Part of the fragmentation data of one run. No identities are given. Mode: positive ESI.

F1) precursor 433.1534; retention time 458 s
415.247,1
389.351,3
377.042,100
335.145,56
326.824,2
320.997,34
279.078,27
271.175,7
244.970,12
227.048,3
223.036,10
215.155,11
187.158,2
159.027,3

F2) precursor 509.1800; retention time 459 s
509.185,100
453.123,5
321.029,14
210.129,9
209.122,10
193.102,3
192.096,12
191.090,12
190.083,2
164.123,2
163.117,8
162.111,5
147.117,3
117.010,5

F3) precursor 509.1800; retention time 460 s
490.687,60
489.677,9
453.115,100
397.040,9
335.195,27
321.120,12
271.285,10
210.116,67
209.092,73
193.067,10
192.086,35
191.100,35
163.113,12
162.110,12

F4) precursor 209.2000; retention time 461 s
192.144,9
191.103,100
182.206,32
181.169,6
177.200,5
167.146,37
163.127,12
153.179,5
151.049,4
148.978,61
139.120,22
125.083,2
123.123,5
113.105,3

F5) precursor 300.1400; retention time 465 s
283.153,100
282.190,72
268.303,21
265.128,8
264.162,4
258.195,6
255.180,11
254.274,7
240.160,14
237.222,4
226.122,6
211.008,4
200.173,4
109.088,5

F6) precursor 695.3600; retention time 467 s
687.850,8
687.017,28
686.284,13
678.551,5
677.437,5
660.348,7
659.365,9
657.033,6
652.671,3
651.502,3
639.379,5
638.394,9
637.377,100
636.760,4

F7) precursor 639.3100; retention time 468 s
639.312,16
583.249,100
582.246,27
527.186,30
526.184,16
525.177,3
471.122,2
470.122,2
395.091,7
394.089,8
393.087,5
339.029,2
338.027,3
337.024,3

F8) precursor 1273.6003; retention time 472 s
1156.278,3
1078.394,3
1002.576,2
886.028,3
791.849,2
673.442,2
637.304,22
581.241,100
525.179,30
469.099,4
445.836,2
393.084,9
337.023,5
233.288,2

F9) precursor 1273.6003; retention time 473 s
637.937,2
637.284,100
581.242,37
525.169,12
469.088,2

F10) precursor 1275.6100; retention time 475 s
640.019,4
639.353,79
638.354,100
637.357,77
584.695,1
583.295,21
582.256,43
581.303,32
527.330,4
526.255,16
525.242,14
469.258,2
393.285,2

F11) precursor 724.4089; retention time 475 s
707.427,20
706.591,100
677.430,14
666.794,27
638.385,83
637.557,59
545.431,20
544.212,17
520.436,15
515.657,12
510.349,9
421.409,13
289.245,20
176.164,12

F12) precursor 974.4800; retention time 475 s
974.473,21
966.571,3
825.529,2
659.388,15
658.353,2
657.437,5
656.439,21
655.498,13
654.445,25
640.373,8
639.395,12
638.346,40
637.346,100
582.342,2

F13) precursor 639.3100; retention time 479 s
639.312,10
583.248,100
582.246,25
527.186,38
526.183,19
525.180,3
471.122,4
470.120,3
395.091,10
394.089,12
393.086,7
339.028,4
338.027,5
337.023,5

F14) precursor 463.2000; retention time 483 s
463.201,65
431.174,2
257.034,100
243.018,3
211.073,7
197.057,3
193.062,42
181.063,2
179.047,9
177.068,8
165.067,3
163.052,15
161.036,7
147.021,2

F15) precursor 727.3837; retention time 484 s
727.390,5
670.335,10
669.332,100
640.423,2
614.272,4
613.269,72
557.207,17
526.165,3
418.280,2
369.183,33
343.293,2
313.120,6
238.011,2
229.267,2

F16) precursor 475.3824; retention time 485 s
429.378,7
428.371,4
209.122,68
208.116,4
192.096,100
191.090,90
190.083,7
163.117,45
162.111,23
150.085,3
149.079,3
136.106,2
134.090,3
133.084,4

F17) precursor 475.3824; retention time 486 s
457.391,33
456.412,21
455.414,2
429.381,14
428.406,10
355.288,1
209.115,100
208.199,17
192.116,23
191.117,29
190.091,4
163.136,7
162.116,4
149.132,1

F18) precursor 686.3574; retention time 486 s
644.597,11
613.266,15
571.403,46
569.402,13
542.078,12
525.163,14
520.360,14
401.208,70
386.209,100
245.093,15
232.932,11
230.094,24
226.061,12
99.056,10

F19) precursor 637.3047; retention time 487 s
637.305,14
581.242,100
525.180,39
469.117,4
393.086,18
337.024,7
295.110,1
239.047,2
147.117,1

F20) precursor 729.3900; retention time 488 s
671.337,53
670.334,100
669.332,18
615.275,32
614.271,70
613.270,27
559.211,8
558.213,15
557.205,7
451.478,5
371.188,8
370.186,25
369.182,21
313.118,8

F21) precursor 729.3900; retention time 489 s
671.361,19
670.384,100
669.407,18

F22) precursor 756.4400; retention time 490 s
756.432,26
735.278,4
669.332,100
636.727,4
613.268,39
596.472,4
557.217,7
525.157,6
411.235,4
369.182,13
313.122,4
183.106,4
152.979,5
133.085,5

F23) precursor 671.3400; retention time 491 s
671.339,32
615.275,57
614.273,100
613.269,12
559.213,27
558.210,55
557.207,15
371.189,26
370.186,89
369.183,64
314.124,23
313.120,25
283.110,10
181.026,23

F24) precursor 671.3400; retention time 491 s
615.157,34
614.333,100
613.609,20
559.198,2
558.218,6
557.235,2
371.155,1
370.187,5
369.224,4

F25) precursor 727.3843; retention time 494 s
696.642,6
670.724,5
669.331,100
656.721,5
613.269,71
557.201,19
439.934,5
369.182,27
207.982,5
157.084,5

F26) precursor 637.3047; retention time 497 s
637.305,19
581.242,100
525.180,39
469.117,4
393.086,18
337.024,7
295.109,1
239.047,1
147.117,2

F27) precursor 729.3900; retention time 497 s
671.376,51
670.397,100
669.390,17
611.377,2

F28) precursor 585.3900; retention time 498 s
538.792,1
400.488,2
372.229,4
371.229,7
232.131,2
221.181,40
220.178,100
219.174,81
177.112,6
164.116,3
163.113,3
134.089,3
133.086,32
111.977,2

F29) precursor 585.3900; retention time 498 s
568.480,7
567.477,13
566.672,2
512.248,3
511.327,2
456.314,2
455.284,2
372.284,5
371.244,20
221.157,40
220.164,100
219.167,87
204.199,2
203.211,1

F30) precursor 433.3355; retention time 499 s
373.316,23
372.309,6
223.138,62
206.111,94
205.105,100
204.099,6
192.096,4
191.112,8
190.106,4
164.101,4
163.117,63
163.095,4
162.111,18
136.106,4

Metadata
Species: Homo sapiens
MS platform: LTQ Velos ETD
Run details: method: LC-MS/MS lipidomics, positive mode; clinical group: reference population, no known metabolic disease; material: cerebrospinal fluid
Dataset: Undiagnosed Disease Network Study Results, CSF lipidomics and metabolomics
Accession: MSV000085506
